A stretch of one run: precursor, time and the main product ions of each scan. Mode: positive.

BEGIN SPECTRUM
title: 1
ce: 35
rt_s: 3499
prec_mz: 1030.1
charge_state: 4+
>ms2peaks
1959.5 100;
1981.9 56;
1998.7 53;
1969.6 34;
1943.9 28;
1995.3 25;
1970.2 23;
1923.7 19;
1956.2 18;
1958.8 17;
1071.2 16;
1894.4 16;
1899.7 15;
1968.9 15;
1986.0 15;
1105.3 13;
1062.2 13;
1991.0 11;
947.1 11;
1986.7 10;
1999.7 9;
1879.7 8;
1945.8 8;
1911.7 8;
1942.3 8;
1974.0 8;
1992.3 8;
1947.1 8;
1010.9 7;
1870.2 6;
1896.8 6;
1966.4 6;
1840.9 5;
1078.5 5;
1948.5 5;
1214.2 5
END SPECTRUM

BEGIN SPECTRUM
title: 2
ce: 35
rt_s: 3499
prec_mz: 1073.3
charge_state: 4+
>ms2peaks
1969.3 100;
1997.3 21;
1897.7 9;
1984.8 6;
1953.5 6;
1839.2 6;
1987.0 5;
1850.1 5;
1991.8 5;
1998.2 3;
1933.2 2;
1882.0 2;
1982.9 2;
1992.9 2
END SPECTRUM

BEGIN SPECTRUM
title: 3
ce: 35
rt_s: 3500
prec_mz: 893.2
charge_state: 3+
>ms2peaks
1998.8 100;
1996.3 56;
1992.0 53;
1903.6 40;
1981.1 35;
1995.2 33;
1972.0 33;
1948.2 28;
1819.8 21;
1945.9 17;
1894.0 16;
1956.1 14;
1906.7 13;
857.9 13;
1908.8 11;
1973.7 11;
1941.1 9;
1955.4 9;
1914.2 9;
1966.9 9;
1954.6 9;
1056.5 8;
1933.7 8;
1949.8 8;
1959.5 7;
1968.8 6;
1853.4 6;
999.7 5;
1973.1 5;
1962.7 5;
1911.2 5;
734.5 5;
1971.3 5;
1752.9 4;
1970.3 4;
1975.4 4
END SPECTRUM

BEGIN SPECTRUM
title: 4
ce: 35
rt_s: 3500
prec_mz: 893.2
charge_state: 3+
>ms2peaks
854.2 100;
1957.7 92;
1980.9 67;
1224.5 59;
1970.5 59;
1968.6 42;
1992.7 40;
1958.4 39;
1983.2 31;
1987.7 26;
1999.6 24;
1280.9 20;
1967.1 16;
997.8 15;
960.3 14;
1526.5 12;
941.3 12;
1966.4 11;
1217.6 11;
576.4 11;
1094.3 11;
684.3 10;
1889.5 10;
883.0 9;
1978.9 9;
1054.7 8;
797.3 8;
1119.2 8;
1218.7 8;
763.9 8;
1955.8 8;
730.9 8;
1903.3 7;
672.6 7;
722.1 7;
1912.7 7
END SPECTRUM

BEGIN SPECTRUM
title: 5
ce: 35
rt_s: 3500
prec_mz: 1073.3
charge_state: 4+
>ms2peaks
1975.8 100;
1981.7 62;
1949.1 37;
1983.9 35;
1956.0 31;
1953.6 21;
1994.5 19;
1995.8 11;
1862.7 10;
1939.7 10;
1965.3 7;
1945.9 7;
1997.0 7;
1978.2 6;
1937.5 5;
1947.7 5;
1398.1 4;
1999.6 4;
1972.8 4;
1128.9 4;
1191.4 4;
1213.8 3;
1987.6 3;
1986.6 3;
1980.0 3;
1992.3 3;
1059.3 3;
1120.1 3;
1043.5 3;
1975.0 2;
1266.4 2;
1971.3 2;
948.2 2;
1958.7 2;
1938.5 2;
1796.4 2
END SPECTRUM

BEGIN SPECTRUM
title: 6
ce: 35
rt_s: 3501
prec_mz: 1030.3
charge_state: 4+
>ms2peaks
1974.7 100;
1957.0 64;
1996.6 54;
1987.2 31;
1936.3 24;
1939.9 17;
1968.1 16;
1982.0 16;
1975.8 14;
1963.1 14;
1970.4 13;
733.5 13;
1998.6 13;
1925.7 12;
1941.1 11;
1955.1 10;
1960.2 9;
1948.0 8;
1959.5 8;
1891.7 7;
1285.9 7;
1997.4 7;
1966.0 6;
1062.6 6;
1961.9 6;
832.5 5;
996.6 5;
1735.9 5;
1950.2 5;
1101.6 5;
1215.7 5;
1993.1 5;
1964.9 5;
752.6 5;
1012.8 5;
1015.5 4
END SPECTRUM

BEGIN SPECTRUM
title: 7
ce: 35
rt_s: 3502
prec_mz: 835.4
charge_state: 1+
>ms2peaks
360.2 100;
523.4 74;
476.0 57;
802.7 52;
823.3 41;
649.3 39;
778.4 35;
820.0 34;
622.4 29;
471.9 26;
720.1 25;
775.6 22;
790.2 20;
449.3 19;
313.1 19;
703.7 17;
816.5 16;
650.6 16;
720.8 13;
817.5 12;
687.8 11;
774.4 11;
507.2 10;
552.3 10;
365.5 10;
245.3 9;
764.2 8;
692.4 7;
537.8 7;
644.5 7;
723.7 7;
392.3 5;
669.6 5;
317.1 5;
721.6 4;
608.9 4
END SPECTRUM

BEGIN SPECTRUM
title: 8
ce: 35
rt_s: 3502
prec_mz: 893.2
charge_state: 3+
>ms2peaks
1986.9 100;
1918.3 97;
1993.3 69;
1979.0 68;
1974.5 56;
1860.6 53;
1989.0 37;
1939.6 36;
1963.4 33;
854.2 32;
1924.8 31;
1991.1 22;
1982.2 22;
1958.8 20;
1894.6 20;
1980.2 18;
997.8 14;
1992.3 14;
1217.8 13;
1967.2 13;
1224.1 12;
731.1 11;
1997.9 10;
1526.6 10;
1073.8 9;
972.0 9;
1926.9 9;
1869.3 9;
1975.8 9;
968.8 8;
797.3 8;
1996.9 7;
806.6 7;
684.2 7;
1932.4 7;
1119.3 7
END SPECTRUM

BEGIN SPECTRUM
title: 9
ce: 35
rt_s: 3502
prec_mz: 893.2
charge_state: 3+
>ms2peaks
1944.7 100;
1917.5 94;
1903.1 67;
1981.7 67;
1996.4 42;
1946.7 38;
1969.3 24;
1988.9 24;
1983.2 23;
854.4 20;
1980.2 18;
1999.2 17;
1994.8 16;
1990.8 16;
1935.9 12;
1910.3 12;
1984.4 11;
1698.7 11;
1987.2 10;
1970.3 10;
1963.1 9;
827.1 8;
1902.3 8;
862.3 7;
1976.2 7;
1972.0 6;
1843.4 6;
1838.9 6;
683.6 6;
916.3 6;
1954.6 6;
1942.2 6;
1992.9 6;
1977.3 5;
1342.0 5;
1344.8 5
END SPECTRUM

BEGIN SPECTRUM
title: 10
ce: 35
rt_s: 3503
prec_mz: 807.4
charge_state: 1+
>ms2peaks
360.3 100;
692.2 79;
523.2 56;
245.1 16;
792.6 14;
545.4 14;
489.2 13;
448.4 12;
749.1 9;
408.3 8;
664.3 6;
638.3 5;
789.5 5;
798.8 4;
794.1 4;
760.4 3;
622.1 3;
735.6 3;
620.8 2;
489.8 2;
525.3 2
END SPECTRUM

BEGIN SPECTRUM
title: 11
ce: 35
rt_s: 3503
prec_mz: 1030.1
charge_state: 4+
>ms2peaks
1991.4 100;
1936.5 55;
1987.3 45;
1994.7 30;
1959.6 28;
1953.3 20;
1970.5 15;
1902.8 13;
1985.1 12;
1862.7 11;
1893.0 11;
1964.2 10;
1809.3 9;
1998.4 9;
1950.1 8;
1884.0 7;
1854.2 6;
2000.0 6;
1843.3 6;
1101.4 5;
1913.8 4;
1977.4 4;
1930.2 4;
1973.1 4;
1912.0 3;
1080.1 3;
1881.2 3;
1013.5 3;
1847.8 3;
1997.0 3;
1960.6 3;
1836.7 2
END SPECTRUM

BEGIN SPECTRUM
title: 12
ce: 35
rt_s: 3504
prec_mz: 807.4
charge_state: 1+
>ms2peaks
360.3 100;
692.1 62;
523.3 43;
489.3 24;
789.6 19;
664.1 19;
245.2 18;
724.1 13;
448.2 12;
545.3 9;
560.4 9;
707.7 7;
749.4 5;
763.8 5;
493.0 5;
669.4 4;
785.5 4;
784.6 4;
579.6 4;
562.4 4;
792.2 4;
506.6 4;
779.7 3;
760.0 3;
265.0 3;
775.3 3;
622.2 3;
797.7 3;
677.6 2;
492.3 2;
419.8 2;
659.5 2;
633.4 2;
524.3 2;
638.6 2
END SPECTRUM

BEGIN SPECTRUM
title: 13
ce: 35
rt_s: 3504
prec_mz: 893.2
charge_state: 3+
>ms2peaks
1994.2 100;
1986.9 94;
1978.4 51;
1970.4 47;
1879.9 35;
1942.0 30;
1965.9 22;
1903.5 18;
850.5 16;
1967.1 15;
1963.9 13;
854.6 12;
1975.9 10;
1929.2 10;
1931.7 9;
1959.7 9;
877.9 8;
1999.9 8;
1924.0 7;
1954.6 7;
880.5 6;
945.8 6;
1940.7 5;
1999.2 5;
1939.6 5;
938.4 4;
792.5 4;
1938.1 4;
1031.7 4;
925.0 4;
1787.9 3;
1982.7 3;
1905.5 3;
1046.4 3;
986.3 3;
1111.0 3
END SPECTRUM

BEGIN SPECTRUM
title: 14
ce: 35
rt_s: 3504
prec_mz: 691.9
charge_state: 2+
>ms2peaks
910.5 100;
473.4 92;
892.4 48;
626.4 25;
673.7 19;
808.1 12;
667.1 12;
811.3 11;
826.2 10;
712.4 10;
760.7 10;
736.4 9;
781.7 9;
805.6 8;
746.2 7;
909.9 7;
977.3 6;
802.4 6;
572.4 6;
969.1 6;
733.1 6;
904.6 6;
721.8 5;
707.5 5;
777.8 5;
617.3 5;
676.9 5;
827.3 5;
778.8 5;
757.6 4;
557.0 4;
717.5 4;
599.4 4;
804.6 4;
829.7 4;
941.4 3
END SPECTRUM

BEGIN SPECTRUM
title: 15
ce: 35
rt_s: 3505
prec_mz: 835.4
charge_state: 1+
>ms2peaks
815.1 100;
818.6 91;
737.5 45;
523.3 44;
773.3 42;
787.9 42;
720.1 25;
721.7 21;
727.1 20;
789.6 20;
766.6 18;
820.4 16;
735.9 15;
649.7 15;
811.1 14;
705.6 14;
813.3 14;
638.6 12;
791.4 10;
690.7 9;
817.6 9;
674.3 7;
573.1 6;
591.8 6;
359.8 5;
356.3 4
END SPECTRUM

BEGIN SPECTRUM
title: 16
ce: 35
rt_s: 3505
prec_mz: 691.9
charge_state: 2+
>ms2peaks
910.4 100;
473.4 90;
892.4 41;
626.2 25;
617.3 12;
781.9 11;
811.3 11;
911.4 11;
572.3 9;
867.5 8;
674.0 8;
516.4 6;
764.3 5;
682.5 4;
893.5 4;
793.6 4;
788.2 4;
474.3 4;
626.9 3;
652.3 3;
755.7 3;
968.4 3;
674.7 3;
667.1 3;
725.6 3;
784.2 3;
756.5 3;
599.5 3;
735.7 3;
804.6 3;
618.0 3;
874.5 2;
669.5 2;
677.4 2;
782.9 2;
632.4 2
END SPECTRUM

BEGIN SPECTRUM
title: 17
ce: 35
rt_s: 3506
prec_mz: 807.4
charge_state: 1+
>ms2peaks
360.2 100;
774.9 91;
489.4 78;
692.3 67;
562.3 61;
779.5 56;
793.9 43;
644.0 39;
563.3 32;
778.6 31;
641.5 30;
770.7 25;
620.7 23;
711.3 21;
664.2 21;
545.3 20;
504.8 20;
735.4 20;
736.5 19;
448.3 19;
523.4 18;
245.2 15;
560.5 12;
544.3 12;
490.2 11;
552.5 11;
653.8 11;
761.4 10;
678.9 9;
256.9 8;
408.6 8;
596.5 8;
619.3 8;
413.4 8;
496.1 7;
314.4 7
END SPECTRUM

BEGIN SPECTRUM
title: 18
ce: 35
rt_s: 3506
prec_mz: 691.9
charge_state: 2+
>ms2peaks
910.4 100;
473.4 82;
892.5 33;
626.3 18;
867.5 11;
781.5 11;
911.4 11;
811.4 9;
893.5 8;
572.3 7;
516.3 7;
674.1 7;
474.3 6;
617.3 5;
793.6 4;
671.0 4;
782.3 4;
755.8 3;
778.1 3;
725.5 3;
673.2 3;
733.3 2;
891.1 2;
707.6 2;
658.8 2
END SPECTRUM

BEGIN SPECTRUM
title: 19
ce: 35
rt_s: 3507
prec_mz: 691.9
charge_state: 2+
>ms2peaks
910.3 100;
473.4 76;
892.5 35;
617.2 14;
811.5 13;
976.6 11;
778.2 11;
673.8 10;
867.7 9;
572.3 9;
626.3 8;
751.0 7;
752.0 7;
733.2 6;
516.5 6;
793.5 6;
720.7 5;
648.5 5;
803.9 5;
801.7 5;
756.0 5;
936.7 5;
707.2 4;
807.6 4;
725.5 4;
1111.8 4;
776.0 4;
1084.7 4;
906.4 4;
709.6 4;
771.0 4;
817.4 4;
662.3 4;
721.9 3;
833.1 3;
787.0 3
END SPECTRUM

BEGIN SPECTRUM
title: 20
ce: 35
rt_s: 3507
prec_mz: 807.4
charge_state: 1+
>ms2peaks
360.2 100;
692.4 85;
791.7 66;
786.7 60;
797.0 50;
788.7 45;
523.5 38;
787.4 35;
695.5 34;
798.4 29;
781.9 29;
416.0 20;
306.6 19;
405.8 19;
786.1 18;
245.5 18;
693.5 17;
790.5 17;
492.2 16;
779.3 16;
650.5 15;
643.6 14;
271.4 14;
654.5 14;
419.3 12;
736.7 12;
665.2 12;
269.5 12;
590.8 11;
490.3 11;
324.0 9;
620.1 9;
621.5 9;
629.6 9;
694.5 8;
773.4 8
END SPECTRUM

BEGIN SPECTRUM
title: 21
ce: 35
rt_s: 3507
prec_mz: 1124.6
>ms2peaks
1062.0 100;
1040.5 79;
1102.3 71;
925.8 62;
1060.9 58;
1063.0 43;
800.0 40;
1049.9 40;
1028.1 36;
936.8 36;
1104.1 30;
702.5 29;
1078.9 29;
1103.1 27;
526.0 25;
938.8 24;
743.8 24;
1072.2 23;
851.7 19;
951.1 19;
1070.8 19;
564.6 17;
827.7 16;
980.1 16;
947.0 14;
912.0 13;
591.4 12;
584.7 12;
735.3 12;
681.5 10;
811.3 9;
723.9 9;
927.6 8;
1107.1 7;
868.5 6
END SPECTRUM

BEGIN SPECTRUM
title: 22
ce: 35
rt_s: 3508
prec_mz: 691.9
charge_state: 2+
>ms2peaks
910.5 100;
473.4 99;
892.5 30;
626.3 23;
781.8 15;
673.8 15;
759.4 15;
793.2 14;
669.1 13;
811.3 12;
778.1 11;
516.3 10;
678.6 9;
733.5 8;
725.5 8;
617.0 7;
867.5 6;
783.7 6;
836.1 6;
940.7 6;
727.0 6;
707.6 6;
572.5 5;
667.0 5;
776.9 5;
774.3 5;
891.8 5;
808.1 5;
756.0 4;
655.3 4;
599.4 4;
586.3 4;
1070.2 4;
772.7 3;
1212.0 3;
569.6 3
END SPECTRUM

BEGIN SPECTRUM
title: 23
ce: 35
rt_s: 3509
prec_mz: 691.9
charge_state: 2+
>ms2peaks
910.4 100;
473.4 72;
892.5 27;
626.3 24;
911.3 14;
617.5 14;
781.6 9;
516.3 9;
811.3 8;
867.6 8;
572.4 8;
893.6 6;
474.4 5;
771.4 5;
599.4 5;
793.7 3;
793.0 3;
545.3 3;
600.0 2;
804.7 2;
633.5 2
END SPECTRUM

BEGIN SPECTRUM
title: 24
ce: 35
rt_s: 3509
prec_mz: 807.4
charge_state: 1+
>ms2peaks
692.1 100;
360.2 86;
761.1 45;
712.6 44;
789.7 40;
523.5 38;
245.1 34;
794.1 33;
448.2 31;
784.7 26;
764.0 24;
533.0 19;
563.5 19;
380.0 18;
786.7 18;
693.4 18;
664.6 17;
622.5 15;
545.9 15;
749.3 13;
621.7 13;
620.7 13;
736.7 12;
792.4 11;
779.7 11;
361.1 11;
490.5 11;
613.2 11;
475.3 10;
319.0 9;
773.3 9;
708.9 9;
788.7 9;
478.5 8;
663.7 8;
492.3 8
END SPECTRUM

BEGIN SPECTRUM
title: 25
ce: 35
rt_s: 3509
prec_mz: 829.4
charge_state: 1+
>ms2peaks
732.4 100;
733.4 17;
686.5 16;
714.4 11;
545.4 7;
585.6 5;
585.0 4;
785.4 3;
811.5 3;
700.5 3;
687.6 3;
644.5 2;
767.4 2
END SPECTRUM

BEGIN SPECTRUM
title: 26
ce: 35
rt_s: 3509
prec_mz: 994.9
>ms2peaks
957.1 100;
793.8 54;
976.9 37;
702.6 36;
930.3 34;
880.1 32;
765.8 29;
944.5 28;
913.5 24;
967.7 24;
752.0 22;
962.8 22;
959.4 21;
509.0 20;
879.4 20;
819.6 19;
883.1 18;
985.0 16;
558.9 15;
964.0 15;
694.9 15;
880.9 15;
771.4 14;
977.6 14;
911.7 12;
900.2 12;
937.4 12;
496.3 11;
794.7 11;
605.6 11;
751.2 10;
848.3 9;
727.4 9;
754.6 9;
882.1 8;
626.6 8
END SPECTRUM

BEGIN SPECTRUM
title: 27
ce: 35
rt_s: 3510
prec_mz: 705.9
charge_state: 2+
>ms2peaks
938.5 100;
920.4 63;
473.3 61;
420.3 18;
781.6 18;
991.6 17;
687.8 13;
937.9 12;
839.3 12;
695.0 12;
491.3 10;
792.9 10;
762.3 10;
639.5 10;
640.4 10;
798.9 8;
757.6 8;
631.2 7;
647.6 7;
867.7 7;
810.4 7;
843.4 6;
821.6 6;
572.3 6;
770.4 6;
764.7 6;
723.1 6;
784.1 6;
951.3 6;
1090.6 6;
844.5 5;
846.0 5;
733.6 5;
895.4 5;
725.5 5;
657.4 5
END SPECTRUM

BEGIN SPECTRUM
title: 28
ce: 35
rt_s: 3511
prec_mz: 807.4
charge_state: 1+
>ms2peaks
360.3 100;
692.1 69;
523.3 48;
778.4 38;
796.0 26;
779.6 16;
448.2 16;
693.3 16;
543.9 15;
492.4 15;
753.6 15;
793.9 15;
769.6 14;
788.2 13;
786.7 12;
642.6 11;
790.8 10;
695.5 10;
350.3 9;
245.1 9;
789.9 9;
545.3 9;
780.6 8;
541.1 7;
736.6 7;
402.6 6;
638.7 6;
678.6 6;
361.3 6;
719.3 5;
631.3 5;
640.8 5;
510.6 5;
664.1 5;
726.9 5;
612.9 5
END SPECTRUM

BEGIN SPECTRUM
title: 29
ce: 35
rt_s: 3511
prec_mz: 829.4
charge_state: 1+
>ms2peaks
732.5 100;
686.5 16;
733.5 10;
714.4 6;
545.3 6;
585.5 5;
644.6 3;
785.4 3;
757.6 2
END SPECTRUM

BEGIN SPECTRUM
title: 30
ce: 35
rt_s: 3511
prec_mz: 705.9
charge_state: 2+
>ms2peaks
938.4 100;
473.3 75;
920.5 40;
640.4 20;
759.5 15;
695.2 14;
839.4 11;
572.5 10;
544.3 9;
968.6 8;
781.8 8;
691.7 8;
991.6 8;
860.6 8;
793.0 7;
867.6 7;
631.3 7;
779.2 7;
753.0 7;
420.2 6;
688.0 6;
321.1 5;
921.6 5;
693.2 5;
491.3 5;
810.6 5;
939.5 5;
725.5 5;
778.4 4;
821.5 4;
1090.7 4;
681.6 4;
696.6 3;
738.8 3;
848.1 3;
829.6 3
END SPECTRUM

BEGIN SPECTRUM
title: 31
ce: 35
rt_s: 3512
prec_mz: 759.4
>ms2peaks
746.8 100;
749.6 88;
745.6 86;
740.0 85;
736.9 81;
734.1 77;
406.1 67;
735.9 63;
744.5 55;
747.4 55;
728.5 54;
738.9 47;
713.7 45;
748.7 39;
642.5 36;
750.9 29;
731.6 26;
601.9 22;
742.9 22;
726.6 22;
737.9 21;
697.4 16;
663.0 15;
705.6 15;
682.2 15;
613.9 15;
499.6 14;
582.4 14;
714.6 14;
550.2 13;
669.2 13;
493.1 13;
587.8 12;
622.6 11;
462.7 11;
624.3 11
END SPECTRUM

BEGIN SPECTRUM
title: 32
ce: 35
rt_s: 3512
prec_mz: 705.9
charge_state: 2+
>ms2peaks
938.4 100;
473.4 83;
920.4 28;
631.3 11;
694.9 11;
867.6 7;
640.4 7;
894.8 7;
725.5 7;
688.9 6;
770.5 6;
839.4 6;
826.8 6;
811.6 6;
991.7 6;
544.2 6;
420.4 6;
782.0 5;
763.1 5;
945.8 5;
765.3 5;
802.3 5;
657.4 5;
1090.6 5;
860.6 4;
775.3 4;
873.1 4;
491.2 4;
683.8 4;
827.7 4;
534.0 3;
759.6 3;
315.1 3;
745.7 3;
968.6 3;
753.2 3
END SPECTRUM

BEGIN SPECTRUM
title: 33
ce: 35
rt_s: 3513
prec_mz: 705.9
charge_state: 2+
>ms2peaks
938.4 100;
473.4 87;
920.5 46;
939.4 24;
640.1 20;
839.3 14;
572.3 11;
921.6 9;
911.4 9;
759.9 8;
867.4 8;
782.0 8;
725.6 8;
631.3 7;
420.2 7;
673.7 7;
640.8 7;
841.8 7;
573.2 6;
829.9 6;
793.2 6;
405.9 6;
321.2 6;
474.3 5;
821.5 5;
360.2 5;
968.3 5;
779.5 5;
962.9 5;
695.5 5;
657.3 5;
969.4 5;
599.4 5;
992.2 5;
753.0 4;
784.4 4
END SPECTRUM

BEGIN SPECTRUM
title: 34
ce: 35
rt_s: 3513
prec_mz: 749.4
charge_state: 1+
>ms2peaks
425.5 100;
739.9 64;
620.4 58;
548.8 51;
639.4 45;
454.4 30;
530.4 28;
660.0 28;
451.4 24;
723.9 22;
584.9 20;
345.3 13;
244.0 13;
652.6 13;
444.6 8
END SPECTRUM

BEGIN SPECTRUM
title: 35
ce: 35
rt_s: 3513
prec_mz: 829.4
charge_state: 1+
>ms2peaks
732.5 100;
686.5 18;
733.5 14;
714.5 8;
545.5 5;
585.5 5;
785.6 3;
442.4 3;
687.5 3;
644.5 2;
767.6 2;
757.5 2
END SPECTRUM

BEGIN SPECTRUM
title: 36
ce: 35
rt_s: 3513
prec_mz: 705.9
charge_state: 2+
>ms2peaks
473.3 100;
939.5 94;
938.4 82;
474.3 65;
695.2 36;
921.5 32;
920.4 28;
631.8 23;
640.7 22;
676.0 18;
642.7 17;
759.8 17;
839.3 16;
767.2 13;
860.6 13;
863.1 13;
840.5 12;
868.6 12;
572.3 11;
573.4 10;
825.4 10;
757.4 9;
850.8 9;
781.9 9;
810.6 8;
545.4 8;
830.4 7;
544.2 7;
727.9 7;
641.4 7;
913.2 7;
881.3 6;
725.5 6;
802.4 6;
778.0 6;
1090.6 6
END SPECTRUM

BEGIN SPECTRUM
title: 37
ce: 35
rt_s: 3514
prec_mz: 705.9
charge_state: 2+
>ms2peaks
938.4 100;
473.3 79;
920.6 39;
640.2 13;
839.3 12;
694.8 11;
631.3 10;
860.2 9;
572.3 9;
867.5 7;
544.3 7;
844.0 7;
792.9 5;
781.6 5;
725.2 4;
687.9 4;
739.9 4;
968.7 4;
693.8 3;
779.0 3;
696.2 3;
991.4 3;
491.3 3;
727.2 3;
671.3 3;
321.3 3;
939.0 3;
821.4 3;
1090.6 3;
797.6 3;
765.0 2;
420.3 2;
692.3 2;
722.8 2;
778.4 2;
599.4 2
END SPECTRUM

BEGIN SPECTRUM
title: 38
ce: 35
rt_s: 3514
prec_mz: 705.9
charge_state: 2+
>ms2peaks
938.4 100;
473.3 81;
920.5 37;
640.3 16;
695.0 11;
759.4 10;
572.4 9;
839.3 9;
939.4 8;
867.6 7;
544.3 7;
921.4 6;
631.3 5;
968.6 5;
793.2 5;
688.0 5;
781.9 4;
778.6 4;
599.3 4;
725.8 4;
725.1 3;
420.2 3;
474.4 3;
342.3 3;
632.0 3;
681.7 3;
671.4 3;
496.4 3;
694.0 3;
844.0 2;
405.8 2;
743.2 2;
747.0 2;
991.6 2
END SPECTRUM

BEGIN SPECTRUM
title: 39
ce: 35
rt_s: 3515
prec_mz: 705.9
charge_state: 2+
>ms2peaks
938.4 100;
473.3 89;
939.4 39;
920.5 36;
640.5 30;
474.5 23;
921.5 16;
839.3 14;
695.2 9;
572.4 9;
759.5 8;
867.5 8;
968.5 7;
544.2 7;
688.2 6;
725.4 5;
969.6 5;
840.5 4;
821.3 4;
991.6 4;
767.0 4;
792.9 4;
897.4 4;
860.5 3;
491.2 3;
940.5 3;
631.9 3;
696.1 3;
782.2 3;
779.2 3;
732.4 3;
599.6 3;
868.6 3;
692.8 3;
847.9 3;
762.3 3
END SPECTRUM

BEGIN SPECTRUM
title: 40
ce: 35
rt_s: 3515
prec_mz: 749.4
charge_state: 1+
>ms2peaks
360.2 100;
634.3 68;
390.2 19;
245.1 18;
431.3 17;
606.2 12;
673.8 8;
263.0 7;
599.6 6;
487.2 6;
704.7 5;
731.2 5;
319.5 3;
703.2 3;
557.9 3;
722.7 2;
443.5 2;
641.8 2
END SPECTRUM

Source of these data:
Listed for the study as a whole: food metagenome, blank sample
Mass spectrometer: LTQ-FT (Thermo Fisher Scientific)
Run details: organism: food metagenome; food: Cheese (Parmesan)
Study: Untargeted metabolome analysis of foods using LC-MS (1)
